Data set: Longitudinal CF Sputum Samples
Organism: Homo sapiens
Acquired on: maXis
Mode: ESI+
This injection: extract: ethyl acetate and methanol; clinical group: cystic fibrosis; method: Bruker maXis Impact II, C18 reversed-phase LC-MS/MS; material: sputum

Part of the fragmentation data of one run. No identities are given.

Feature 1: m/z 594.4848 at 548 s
strong (>30%): 104.106 184.071 594.487
medium (5-30%): 124.998 166.118 185.077 255.309 389.355 460.307 576.466 591.450

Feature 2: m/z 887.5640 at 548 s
strong (>30%): 184.073 283.016 341.303 627.538 628.538 629.547
medium (5-30%): 107.046 123.118 139.145 187.150 203.178 229.158 280.284 342.312 424.061 449.287 495.483 543.507 630.546 630.642 733.610 743.695 800.538 801.695 884.646 885.539 885.728 887.570

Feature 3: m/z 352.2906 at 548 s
strong (>30%): 184.072 264.269
medium (5-30%): 166.062 185.074 186.077 265.271
weak (<5%): 124.999 211.222

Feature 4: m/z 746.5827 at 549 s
strong (>30%): 184.073
medium (5-30%): 603.534 604.536 605.548 606.552
weak (<5%): 185.076

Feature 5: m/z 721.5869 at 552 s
strong (>30%): 184.072
medium (5-30%): 185.075 542.489 577.518 578.525 666.482

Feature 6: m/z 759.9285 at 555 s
strong (>30%): 184.073
medium (5-30%): 185.076 756.556 757.557
weak (<5%): 339.286

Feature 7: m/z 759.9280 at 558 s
strong (>30%): 184.072
medium (5-30%): 756.561 757.568
weak (<5%): 185.077 577.515 615.565

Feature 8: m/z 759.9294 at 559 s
strong (>30%): 184.073
medium (5-30%): 185.075 577.516 756.553 757.554
weak (<5%): 366.137 615.564

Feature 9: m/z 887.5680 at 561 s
strong (>30%): 184.072 341.306 627.534 629.560
medium (5-30%): 159.114 185.067 204.176 283.020 284.024 285.221 312.114 318.057 339.299 342.313 373.213 395.319 628.541 630.547 631.558 827.591 831.625 871.422 883.727 884.694 885.417 885.596 885.694 885.742

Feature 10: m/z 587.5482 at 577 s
strong (>30%): 587.542
medium (5-30%): 104.108 124.994 146.982 184.072 187.011 529.360 530.364
weak (<5%): 109.097 111.076 181.026 187.129 193.192 252.063 339.290 397.314 412.309 528.428 531.367 573.455

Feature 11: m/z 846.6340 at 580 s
strong (>30%): 184.072
medium (5-30%): 86.096 789.573 791.596 846.628
weak (<5%): 790.576

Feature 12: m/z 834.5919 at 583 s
strong (>30%): 184.072 492.475
medium (5-30%): 146.982 236.238 264.268 265.271 361.272 474.463 475.469 493.476 776.590 816.583 817.583 832.576
weak (<5%): 185.076 282.276 649.510 774.507

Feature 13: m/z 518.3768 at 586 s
strong (>30%): 305.128 361.189 362.190 417.251
medium (5-30%): 176.098 184.070 306.125 363.197 418.251 473.323 475.355
weak (<5%): 246.101

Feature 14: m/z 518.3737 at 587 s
strong (>30%): 361.192
medium (5-30%): 184.071 305.127 306.135 361.246 362.198 417.253 418.264 473.318
weak (<5%): 151.146 244.142 361.328 495.145

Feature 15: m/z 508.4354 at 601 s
strong (>30%): 85.027 149.061 151.158 155.145 177.087 221.148 242.241 252.268 351.250 375.211 432.263 508.442
medium (5-30%): 96.089 144.103 168.183 205.158 261.197 271.232 319.301 376.216 418.392 423.270 424.453 431.258 462.249 488.334

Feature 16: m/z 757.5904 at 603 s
strong (>30%): 184.073 337.272
medium (5-30%): 135.116 185.077 339.291 363.291 364.292 365.298 392.294 613.557 614.561 615.568
weak (<5%): 361.271 362.274

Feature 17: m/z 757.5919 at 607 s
strong (>30%): 184.073
medium (5-30%): 337.272 339.291 340.297 363.291 365.305 613.551 614.562 615.558
weak (<5%): 338.273 392.293

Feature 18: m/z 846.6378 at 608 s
strong (>30%): 184.073
medium (5-30%): 146.979 789.567 842.597 843.576 844.614 846.630
weak (<5%): 185.075 663.576 790.578

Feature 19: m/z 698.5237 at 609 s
strong (>30%): 184.071 339.288 514.461 515.458 638.454
medium (5-30%): 97.106 125.132 129.092 146.980 185.078 186.076 266.292 314.031 364.258 516.460 561.531 639.454 640.465 641.457 698.522
weak (<5%): 93.065 161.129 269.225 390.280 493.476 551.766 604.524 638.583

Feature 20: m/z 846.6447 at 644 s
strong (>30%): 184.072
medium (5-30%): 105.110 185.078 263.932 337.270 525.374 684.588 788.595 789.576 808.039 843.720 846.644
weak (<5%): 223.962 643.620 843.097

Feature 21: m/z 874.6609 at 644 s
strong (>30%): 184.071
medium (5-30%): 316.143 317.210 377.405 389.301 746.557 815.592 830.040 841.684

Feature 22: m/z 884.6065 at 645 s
strong (>30%): 884.611
medium (5-30%): 184.074 185.077 504.336 881.728
weak (<5%): 627.535 663.203 857.739

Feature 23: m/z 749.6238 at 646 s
strong (>30%): 184.073
medium (5-30%): 185.078 361.271 392.296 605.548 606.552

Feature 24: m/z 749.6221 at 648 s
strong (>30%): 184.072
medium (5-30%): 185.077 361.273 392.296 605.547 606.551
weak (<5%): 607.554

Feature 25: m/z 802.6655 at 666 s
strong (>30%): 184.072
medium (5-30%): 146.980 185.074 601.513 623.499 800.650
weak (<5%): 361.267 747.504 759.529

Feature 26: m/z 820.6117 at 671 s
strong (>30%): 184.073
medium (5-30%): 146.982 185.077 305.290 763.555 771.526 818.610 820.616
weak (<5%): 393.216 635.527 759.532 764.584 816.579

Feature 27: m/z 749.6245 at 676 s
strong (>30%): 184.074 361.273 605.549
medium (5-30%): 164.011 185.078 203.177 269.228 362.276 387.289 392.291 606.555 607.558 703.464 746.505
weak (<5%): 186.080 265.251 389.302 611.542 709.517

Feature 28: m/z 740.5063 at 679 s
strong (>30%): 184.073
medium (5-30%): 109.065 185.076 306.278 364.178 475.292 599.484 601.530 602.543 603.541
weak (<5%): 307.106 335.259 363.176 419.223 575.583 598.514 694.304

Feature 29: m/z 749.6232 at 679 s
strong (>30%): 184.072 361.274 605.552
medium (5-30%): 109.099 146.000 164.006 185.078 203.178 269.225 307.296 362.278 387.284 390.275 392.290 606.549 607.554 703.465 704.470 707.492 709.386 746.519 746.593
weak (<5%): 107.085 186.073 279.267 294.312 606.484 609.514

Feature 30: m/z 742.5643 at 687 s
strong (>30%): 184.073
medium (5-30%): 185.075 603.528 605.545
weak (<5%): 604.527

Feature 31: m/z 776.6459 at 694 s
strong (>30%): 184.073
medium (5-30%): 120.964 146.981 164.009 185.076 361.274 387.290 575.517 597.486 721.480 731.494 732.499 774.539 774.635
weak (<5%): 307.300 463.220 598.489 773.525

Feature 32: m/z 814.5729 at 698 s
strong (>30%): 184.074
medium (5-30%): 146.980 185.075 627.530 628.523 751.523 752.554 755.505 756.505 810.592 811.607 812.578 814.575
weak (<5%): 101.078 153.127 610.525 757.739

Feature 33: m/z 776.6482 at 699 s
strong (>30%): 184.073
medium (5-30%): 120.964 146.980 164.008 361.273 387.291 463.225 575.505 597.483 634.527 721.476 731.500 732.502 773.522 774.540 774.654
weak (<5%): 307.302 418.305 633.509 730.478

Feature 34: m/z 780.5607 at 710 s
strong (>30%): 184.073 387.288
medium (5-30%): 129.056 146.984 337.274 338.341 361.271 362.277 388.297 389.308 390.312 392.292 393.298 418.316 577.532 597.498 598.494 599.496 600.506 638.554 639.567 721.487 722.473 723.498 724.506 778.562 780.556
weak (<5%): 151.150

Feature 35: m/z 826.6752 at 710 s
strong (>30%): 184.073
medium (5-30%): 185.075 219.206 566.449 685.544 723.506 785.567 822.554 826.663

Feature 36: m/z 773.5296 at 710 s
strong (>30%): 184.073
medium (5-30%): 135.114 164.008 185.074 361.272 387.288 611.548 631.558 633.514 730.496 731.499 732.512 770.599
weak (<5%): 145.994 362.275 634.525 773.525

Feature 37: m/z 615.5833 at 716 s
strong (>30%): 615.579
medium (5-30%): 171.097 183.137 245.160 292.157 585.498 613.569
weak (<5%): 199.060 244.141 560.514 612.509

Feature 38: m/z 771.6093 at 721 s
strong (>30%): 184.073
medium (5-30%): 164.007 633.528 731.495 732.503 769.554
weak (<5%): 120.965 185.075 729.482 768.478 769.494

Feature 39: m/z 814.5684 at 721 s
strong (>30%): 184.073
medium (5-30%): 146.979 185.072 186.079 753.492 755.497 756.515 775.517 811.602 812.540 812.604 814.572
weak (<5%): 123.042 207.994 754.592 757.504 757.555 782.552 810.592

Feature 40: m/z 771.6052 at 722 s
strong (>30%): 184.072
medium (5-30%): 120.964 164.006 185.076 627.529 633.515 729.485 731.494 732.497 768.481 768.548 769.490
weak (<5%): 726.511

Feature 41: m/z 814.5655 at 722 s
strong (>30%): 184.071
medium (5-30%): 107.082 120.962 146.982 164.988 181.075 195.096 207.996 284.261 606.540 627.531 628.558 633.508 751.457 751.518 752.523 755.491 759.502 808.604 810.599 811.593 811.671 812.615 814.569
weak (<5%): 341.304 631.508 806.579 811.532

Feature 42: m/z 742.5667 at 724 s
strong (>30%): 184.071 605.545
medium (5-30%): 95.084 155.007 164.009 173.134 185.074 186.074 327.245 337.272 339.289 463.225 601.504 603.528 604.530 605.489 623.495 703.465 740.506 740.566
weak (<5%): 209.080 244.163 341.313 599.546 601.540 605.875 687.490 698.518

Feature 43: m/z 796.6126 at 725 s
strong (>30%): 184.072
medium (5-30%): 164.006 591.567 655.561 733.512 737.538 794.511 794.584 796.616
weak (<5%): 146.988 659.533 737.440 738.569 757.510 758.518 793.589

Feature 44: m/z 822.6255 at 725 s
strong (>30%): 184.073
medium (5-30%): 142.094 146.979 429.358 573.486 599.713 638.484 639.552 679.561 761.536 763.553 765.582 783.529 818.574 818.617 820.533 821.070 822.626
weak (<5%): 235.200 303.025 713.431 817.309 820.485

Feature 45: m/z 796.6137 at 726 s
strong (>30%): 184.072
medium (5-30%): 185.077 283.261 381.018 655.569 657.541 734.525 735.530 737.547 738.549 757.507 784.577 793.589 794.505 794.612 796.607
weak (<5%): 186.072 591.568 739.559

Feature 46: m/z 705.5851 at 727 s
strong (>30%): 184.074
medium (5-30%): 185.077 339.284 562.523 637.472 703.556
weak (<5%): 109.104 125.013 135.118 153.129 205.121 364.260

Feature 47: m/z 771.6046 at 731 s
strong (>30%): 184.073
medium (5-30%): 164.008 414.276 611.533 633.525 729.483 731.497 768.507 769.492 771.598
weak (<5%): 120.967 463.224 627.527 726.516 730.505 732.507

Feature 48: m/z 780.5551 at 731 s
strong (>30%): 146.982 184.073 597.486 599.503 721.480 780.555
medium (5-30%): 164.007 164.989 337.273 361.269 387.290 388.289 389.305 441.241 575.507 576.508 577.519 578.522 598.498 600.504 601.519 722.479 723.495 724.498
weak (<5%): 123.120 362.281

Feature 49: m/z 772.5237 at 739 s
strong (>30%): 184.072
medium (5-30%): 120.964 145.995 164.008 633.524 729.484 730.479 731.493 732.497 770.600 772.520
weak (<5%): 185.071 307.296 768.491 768.521

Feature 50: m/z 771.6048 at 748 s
strong (>30%): 184.073 731.498
medium (5-30%): 164.006 307.296 627.532 629.546 631.497 633.521 634.534 729.483 732.501 768.491 768.538
weak (<5%): 632.515 726.521 769.494

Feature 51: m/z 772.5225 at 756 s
strong (>30%): 184.072 731.497
medium (5-30%): 145.996 164.006 185.073 463.222 631.515 634.519 635.526 729.485 732.504 769.564 770.601 772.524
weak (<5%): 121.131 146.978 210.088 308.305 609.521 633.516 768.473 769.484
